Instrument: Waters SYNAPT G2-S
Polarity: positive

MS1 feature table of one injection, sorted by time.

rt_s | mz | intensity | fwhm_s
699 | 342.861 | 2.3e2 | 36
702 | 100.076 | 3.0e2 | 28
702 | 396.871 | 2.7e2 | 69
707 | 258.280 | 5.3e2 | 116
707 | 149.108 | 4.7e2 | 188
707 | 792.769 | 4.5e2 | 56
707 | 287.147 | 4.3e2 | 72
707 | 246.104 | 3.2e2 | 31
707 | 303.107 | 3.1e2 | 63
707 | 192.138 | 2.9e2 | 100
711 | 230.139 | 8.4e2 | 48
711 | 640.443 | 8.3e2 | 16
711 | 637.965 | 5.6e2 | 16
711 | 691.491 | 4.8e2 | 40
711 | 147.092 | 4.4e2 | 133
711 | 818.776 | 3.6e2 | 81
711 | 168.113 | 3.3e2 | 28
711 | 104.071 | 3.2e2 | 144
711 | 566.880 | 3.2e2 | 28
711 | 244.122 | 2.6e2 | 28
711 | 327.381 | 2.1e2 | 44
711 | 412.849 | 1.9e2 | 40
714 | 357.147 | 1.5e3 | 48
714 | 373.121 | 9.3e2 | 41
714 | 691.499 | 4.5e2 | 36
714 | 305.157 | 4.2e2 | 76
714 | 463.871 | 3.8e2 | 53
714 | 194.129 | 3.2e2 | 124
714 | 577.246 | 3.1e2 | 36
714 | 389.095 | 2.9e2 | 31
719 | 779.152 | 7.7e2 | 28
719 | 781.147 | 6.8e2 | 44
719 | 177.113 | 4.6e2 | 261
719 | 190.097 | 3.8e2 | 25
719 | 425.135 | 3.5e2 | 48
719 | 126.085 | 3.4e2 | 56
719 | 195.122 | 3.1e2 | 112
719 | 454.831 | 3.0e2 | 107
719 | 221.165 | 2.6e2 | 28
719 | 251.127 | 2.4e2 | 48
722 | 758.219 | 8.3e2 | 31
722 | 779.146 | 5.4e2 | 36
722 | 167.080 | 4.5e2 | 92
722 | 178.134 | 3.8e2 | 68
722 | 733.541 | 3.1e2 | 44
722 | 192.175 | 3.0e2 | 48
722 | 179.117 | 2.8e2 | 44
722 | 136.076 | 1.7e2 | 51
727 | 485.303 | 6.9e2 | 23
727 | 780.149 | 6.5e2 | 28
727 | 341.267 | 6.4e2 | 107
727 | 332.328 | 5.6e2 | 36
727 | 817.669 | 5.1e2 | 71
727 | 371.125 | 4.3e2 | 20
727 | 380.902 | 3.8e2 | 51
727 | 299.110 | 3.2e2 | 59
727 | 140.083 | 2.8e2 | 84
727 | 312.258 | 2.7e2 | 68
727 | 161.020 | 2.3e2 | 36
730 | 257.136 | 1.4e3 | 241
730 | 123.092 | 1.3e3 | 237
730 | 469.330 | 5.8e2 | 23
730 | 120.081 | 3.2e2 | 217
730 | 291.156 | 3.0e2 | 21
730 | 262.111 | 2.6e2 | 41
730 | 770.841 | 2.5e2 | 56
730 | 172.112 | 2.4e2 | 36
730 | 204.112 | 2.4e2 | 28
730 | 734.818 | 2.3e2 | 28
730 | 181.110 | 1.9e2 | 36
735 | 666.987 | 5.3e2 | 15
735 | 289.155 | 5.0e2 | 51
735 | 285.130 | 4.7e2 | 59
735 | 166.109 | 4.2e2 | 68
735 | 250.868 | 4.1e2 | 124
735 | 669.962 | 3.5e2 | 15
735 | 134.097 | 3.5e2 | 88
735 | 448.885 | 3.3e2 | 76
739 | 230.248 | 1.2e3 | 236
739 | 666.823 | 6.2e2 | 89
739 | 229.069 | 6.2e2 | 71
739 | 130.065 | 5.3e2 | 129
739 | 787.583 | 5.0e2 | 43
739 | 582.868 | 4.9e2 | 31
739 | 445.167 | 4.3e2 | 56
739 | 175.134 | 4.3e2 | 33
739 | 293.171 | 3.8e2 | 20
739 | 180.113 | 3.7e2 | 59
739 | 261.146 | 3.5e2 | 92
739 | 243.084 | 2.8e2 | 89
739 | 400.215 | 2.4e2 | 33
739 | 141.102 | 2.2e2 | 31
739 | 333.105 | 1.4e2 | 40
742 | 125.071 | 6.7e2 | 101
742 | 329.193 | 5.1e2 | 56
742 | 153.066 | 3.7e2 | 23
742 | 333.333 | 3.7e2 | 40
742 | 368.425 | 3.6e2 | 33
742 | 164.107 | 2.9e2 | 192
742 | 147.094 | 2.5e2 | 36
